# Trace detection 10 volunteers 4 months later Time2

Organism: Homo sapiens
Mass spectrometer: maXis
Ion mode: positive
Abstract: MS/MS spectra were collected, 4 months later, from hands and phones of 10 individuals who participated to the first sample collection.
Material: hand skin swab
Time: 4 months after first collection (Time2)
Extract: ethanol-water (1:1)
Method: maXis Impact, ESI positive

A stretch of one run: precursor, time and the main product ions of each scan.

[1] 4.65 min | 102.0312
mz,intensity
79.0164,41
79.0810,3
80.0111,11
88.0221,100
91.0275,14
94.9666,13
97.0281,33
97.0787,3
100.0345,10
100.0962,2

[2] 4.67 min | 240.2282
mz,intensity
95.0890,12
97.0652,5
98.9706,8
121.0975,7
125.1230,6
127.0786,6
131.0056,8
140.9935,9
143.9105,12
163.0749,11
171.0749,11
179.0933,8
179.1226,12
182.0915,7
183.0408,9
202.0378,6
205.7549,9
206.1107,13
210.1114,9
217.0892,8
221.0779,9
221.1045,10
221.1540,13
223.0620,9
223.1691,5
229.0255,11
231.1690,12
240.2316,100

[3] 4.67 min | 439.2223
mz,intensity
95.0599,60
111.0476,61
119.0887,71
124.9250,81
145.0996,66
153.0917,72
155.0681,70
163.1080,87
211.0997,70
227.1289,62
229.1442,90
244.1244,61
245.1345,72
251.1207,65
265.1118,81
267.1137,64
267.1572,70
279.0929,91
292.9970,64
327.1070,69
329.6713,87
341.2996,62
349.1984,74
381.1494,71
387.2740,65
411.2514,64
437.1714,89
437.2622,100

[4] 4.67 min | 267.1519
mz,intensity
96.0853,84
105.0731,72
113.0574,94
115.0384,62
125.1275,76
150.1095,83
153.0893,73
162.9885,87
168.0686,54
169.1514,94
193.0064,87
205.1274,76
205.9577,59
206.9758,49
207.0960,77
207.1390,79
209.1230,82
215.1903,68
226.1880,77
228.0943,76
231.1296,52
231.1720,70
233.1887,77
235.1226,72
236.1001,65
239.1251,99
249.1429,100
258.1360,70

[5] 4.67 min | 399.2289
mz,intensity
101.0605,43
112.9622,50
113.0617,40
126.0978,39
148.0367,43
163.0698,49
173.1271,54
185.0965,92
187.1129,40
213.0992,40
217.1860,45
225.1267,43
231.1024,43
234.1227,48
235.0310,47
248.0802,40
253.1338,40
255.1104,53
269.0995,53
281.1873,53
291.1976,50
325.6867,41
343.1810,43
343.2363,49
351.1388,41
353.1281,47
379.2090,48
397.2199,100

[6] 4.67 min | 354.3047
mz,intensity
123.0744,47
135.0455,55
142.1192,61
155.1053,71
156.1381,78
161.1263,49
167.0999,53
170.1547,50
179.1327,59
198.1863,70
210.1258,46
213.2038,58
219.0407,64
223.0918,47
232.1747,48
252.0330,71
258.7951,58
292.2854,56
302.2517,53
303.2162,47
311.3022,50
319.2110,50
320.2571,87
321.2603,100
337.2013,54
337.2892,71
345.1305,68
352.2137,53

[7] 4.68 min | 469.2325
mz,intensity
107.0840,27
124.1121,36
195.1041,28
196.0989,39
205.1616,29
217.1391,28
230.1081,25
236.1216,35
277.1777,31
296.2663,26
301.1300,28
308.2027,29
331.2234,30
351.1798,46
355.1518,28
387.1957,26
389.0582,30
410.2349,25
426.1231,37
427.1442,44
428.1281,31
429.3790,27
434.1762,29
448.2010,27
450.7791,39
451.3032,26
467.2596,56
469.2382,100

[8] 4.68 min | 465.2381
mz,intensity
107.0470,17
121.0646,19
127.1145,19
139.0670,22
149.0531,18
168.1718,17
195.0802,18
197.1147,20
219.0992,18
233.1097,17
247.0531,17
266.1595,21
302.1393,22
305.1250,19
307.1450,19
307.1694,19
325.1339,20
339.1703,18
354.0388,17
419.2066,16
427.1327,29
439.6884,22
445.2774,19
449.2858,17
456.2635,20
463.2649,39
463.3194,16
465.2424,100

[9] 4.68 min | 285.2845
mz,intensity
99.0459,5
107.0861,5
113.0575,5
121.0647,5
123.1164,5
124.1188,7
160.9925,5
174.0082,5
183.1701,7
183.2079,6
185.1743,4
194.0975,6
196.2049,4
210.1288,7
214.1144,5
224.0561,4
225.0940,5
226.1163,4
233.2101,4
240.2324,100
241.1824,4
241.2372,31
242.2387,12
247.1408,5
249.9521,5
263.9078,4
264.1245,9
265.1313,5

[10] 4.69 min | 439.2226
mz,intensity
95.0891,11
107.0800,10
142.9381,9
179.0748,10
182.0486,8
183.0355,10
184.1195,8
189.1112,11
195.0947,9
211.0877,9
239.1590,10
262.1325,8
263.1776,9
267.1216,15
269.1878,11
286.0887,14
310.1381,8
312.1778,8
315.0821,8
324.1479,8
326.1324,9
348.1617,8
363.1185,9
393.8229,9
421.1708,9
426.2096,9
437.2514,12
439.2273,100

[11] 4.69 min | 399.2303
mz,intensity
99.0835,25
109.1036,33
121.9620,28
129.0833,25
133.0960,29
135.1150,25
153.0869,28
183.1351,27
188.0917,28
189.1103,32
193.0286,26
209.1174,26
217.2331,27
220.9449,26
227.0510,27
231.0662,26
252.1280,25
258.1041,29
288.1627,33
297.2196,42
301.0948,26
329.1008,25
365.2293,34
373.2104,26
382.6703,26
397.2153,26
397.2488,34
399.2338,100

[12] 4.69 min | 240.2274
mz,intensity
95.0833,83
100.0806,47
105.0732,62
113.0575,60
123.1164,65
130.9977,74
136.1209,41
151.1208,49
160.8991,59
163.0750,51
167.1128,87
168.0558,62
170.0976,59
180.1764,90
183.0301,54
201.1478,41
214.1173,59
217.0542,80
218.1031,100
222.1565,55
223.2108,58
229.1130,71
233.9401,60
234.9274,17

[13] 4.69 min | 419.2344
mz,intensity
141.1000,27
143.1023,25
161.0961,26
177.0590,45
206.0578,24
227.1279,40
229.1411,71
240.1388,26
245.1391,59
249.1441,26
273.1732,25
275.1255,27
286.2200,28
287.8689,26
311.1659,32
311.2888,27
317.1841,26
351.1352,32
357.1389,29
378.2642,25
396.1645,29
399.2391,38
400.2491,39
410.1948,33
411.7037,31
417.2227,29
417.2480,52
419.2379,100

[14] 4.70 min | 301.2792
mz,intensity
85.0958,8
95.0823,9
125.0585,9
131.0968,7
164.0626,9
173.0356,11
182.0782,7
183.1739,8
187.0776,9
193.0646,7
237.1044,8
240.1604,8
240.2318,100
240.2757,8
241.2362,20
243.1211,8
250.1473,8
253.0833,7
255.0932,8
255.2154,7
266.2440,9
273.0712,9
282.1570,8
283.0737,7
291.1672,8
297.1475,8
299.1854,7
301.2837,33

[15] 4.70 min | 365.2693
mz,intensity
90.9774,73
107.0854,93
126.0511,77
181.1582,96
195.0997,80
195.9987,76
196.1352,69
201.9785,99
211.1427,70
215.0532,87
220.0376,68
220.0848,77
240.2282,66
243.1025,94
249.1221,65
250.1095,83
265.0852,75
275.2726,79
287.1163,73
295.1268,99
299.1131,89
307.2777,93
321.1592,75
335.1251,65
339.8306,76
349.2015,76
359.1992,100
363.2314,69

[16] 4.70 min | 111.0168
mz,intensity
79.0176,58
79.9917,54
88.0209,100
89.0025,56
92.0054,65
97.0300,63
98.0028,60
99.0142,50
100.0104,40
100.0285,71
102.0433,55
106.0158,54
109.0205,63

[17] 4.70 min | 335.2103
mz,intensity
99.0736,64
107.0820,51
145.0277,58
154.0759,53
166.0904,60
167.0691,57
189.0865,61
211.0733,69
217.0483,58
236.2104,61
252.9788,59
257.0724,100
272.1642,53
277.1712,56
287.1635,60
291.0857,53
292.9801,71
293.1232,80
295.0995,51
298.8516,67
309.1960,64
313.6706,66
315.1174,53
317.1167,82
319.2254,52
319.2716,67
321.1164,56
331.2235,60

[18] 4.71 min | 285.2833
mz,intensity
85.1048,6
132.0280,5
142.1205,4
153.0916,6
170.1103,5
171.0825,6
173.0353,5
183.0648,5
183.1765,5
188.1261,4
189.1273,4
203.0289,5
227.1466,9
229.0734,5
232.9453,5
233.0508,6
233.1914,6
240.2302,100
241.2386,12
243.2372,4
244.0868,5
258.0685,5
263.1061,5
266.1819,6
267.2805,5
269.1613,6
278.1690,5
281.8323,5

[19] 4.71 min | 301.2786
mz,intensity
85.0864,12
107.0468,13
109.1014,7
137.0511,8
143.9939,9
156.0161,9
206.9870,8
207.1788,7
209.0537,10
210.0131,8
213.0408,7
215.1521,11
222.1145,8
223.0838,10
240.2319,100
240.8421,6
241.2357,26
249.0652,7
251.1110,6
254.2556,6
265.1665,8
266.2533,10
270.0730,8
273.1234,6
284.1827,8
288.1521,13
291.1531,12
299.1693,17

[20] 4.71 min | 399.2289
mz,intensity
83.0899,21
95.0870,16
101.0624,18
107.0860,15
109.1019,20
125.0917,16
145.0970,15
160.1096,16
171.1072,15
185.0981,20
207.1416,20
227.1299,20
241.0707,15
241.1109,15
246.1402,16
265.1309,19
290.1590,19
293.0716,18
299.1574,21
309.1002,15
323.1770,15
352.1908,19
355.1964,17
357.0668,15
362.1127,19
375.1578,15
397.2071,17
399.2322,100

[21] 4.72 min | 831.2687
mz,intensity
163.0798,4
207.0700,4
227.1796,4
244.1334,4
323.2485,4
329.1616,4
353.1289,4
367.1062,5
395.0700,14
396.0714,6
410.0992,9
411.1024,9
412.1029,4
414.1295,4
425.1208,100
426.1233,14
427.1345,21
427.2220,4
428.1386,5
433.2443,4
499.2860,4
524.2028,4
544.7367,4
549.3124,4
692.2427,4
743.9131,4
747.4511,5
794.4875,4

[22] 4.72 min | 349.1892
mz,intensity
115.0702,44
121.0579,50
123.0434,43
126.0999,39
165.0810,66
168.0736,58
183.1048,54
214.1199,51
227.2156,46
251.1267,44
256.0932,62
262.9738,53
281.0777,52
287.1968,51
303.2227,49
306.1374,48
306.2140,45
309.1289,38
311.1583,45
312.1526,53
319.2349,48
325.1047,53
330.2530,43
333.2119,72
335.7041,62
339.6576,50
347.1740,100
347.2035,55

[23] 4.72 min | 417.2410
mz,intensity
93.0697,62
106.1201,44
109.0984,59
167.0673,50
167.9317,49
191.1608,43
213.1367,51
221.1457,42
227.1345,74
229.1418,43
238.0703,50
245.1360,70
247.1247,57
268.0490,41
272.0686,42
283.0130,47
285.1229,42
285.1565,48
292.1796,57
315.1275,41
349.1534,40
349.1794,39
369.1952,40
378.1900,45
399.2427,100
401.2505,50
405.6679,42
415.2038,50

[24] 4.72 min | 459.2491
mz,intensity
96.0481,60
133.1040,52
160.0869,62
171.1060,45
172.0784,45
191.1361,69
215.1229,47
227.1290,97
228.1315,90
229.1351,70
247.1435,56
253.1421,100
314.6789,67
321.1016,59
333.1963,49
335.0735,63
343.1437,54
359.7080,50
367.2550,52
369.1951,46
418.0065,51
427.2819,46
439.2336,82
441.2088,49
441.2500,91
441.2652,97
457.2224,82
457.2796,54

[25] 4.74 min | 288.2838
mz,intensity
106.0891,100
120.1005,37
149.1329,34
156.8922,35
179.9676,43
183.0134,36
209.1168,38
211.0842,31
226.2234,36
235.1952,30
241.2342,28
242.2399,42
243.1980,42
244.0336,37
245.0794,38
245.1105,37
253.1743,30
262.8056,28
266.1296,74
267.1371,33
269.1675,32
270.2461,38
270.2788,29
271.0515,30
272.2620,29
280.1339,41
284.0817,42
286.3101,28

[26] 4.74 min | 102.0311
mz,intensity
79.0174,38
84.9607,15
88.0211,100
89.1225,3
90.0191,14
90.9069,3
91.0075,18
91.0287,16
97.0264,29
97.0454,5
100.0321,22

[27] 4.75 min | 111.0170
mz,intensity
79.0155,19
88.0024,18
88.0213,100
91.0262,17
97.0289,18
98.0094,18
100.0126,23
109.0177,33

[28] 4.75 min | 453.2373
mz,intensity
143.1091,49
159.1212,56
165.0732,54
171.0953,56
197.1394,54
207.0841,64
250.1623,56
270.0858,49
279.1853,52
296.6802,57
301.2329,51
305.1767,48
312.0623,56
327.1386,53
365.6772,56
379.0531,47
392.0614,55
392.1055,53
392.3105,54
401.0653,54
402.0630,56
406.3371,49
409.0600,60
431.1026,100
434.1794,51
437.2437,52
440.1140,53
451.2643,69

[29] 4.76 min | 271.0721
mz,intensity
99.0774,35
107.0489,34
109.1013,36
111.0810,34
113.1292,36
140.0802,32
165.0554,44
178.0399,33
189.0927,32
195.0382,44
199.0106,35
215.0265,42
223.0439,35
232.0456,37
233.0394,96
233.1093,35
241.0499,84
245.0516,35
246.0901,37
251.0383,34
251.0477,33
251.1393,37
252.0539,77
253.1872,36
254.0398,35
254.2080,40
260.0659,100
269.2167,33

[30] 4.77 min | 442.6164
mz,intensity
107.0468,24
112.9875,26
263.0124,26
265.1989,29
279.0459,24
284.9850,25
301.1399,24
306.0224,26
320.0396,24
321.0516,24
379.0690,24
392.0627,24
393.0799,28
396.1439,24
400.0752,27
401.0732,100
402.0613,54
403.0904,36
405.0788,26
409.0822,32
409.2583,26
423.2310,23
424.1188,28
431.1176,63
431.1805,24
432.1206,24
435.1216,26
440.1211,30
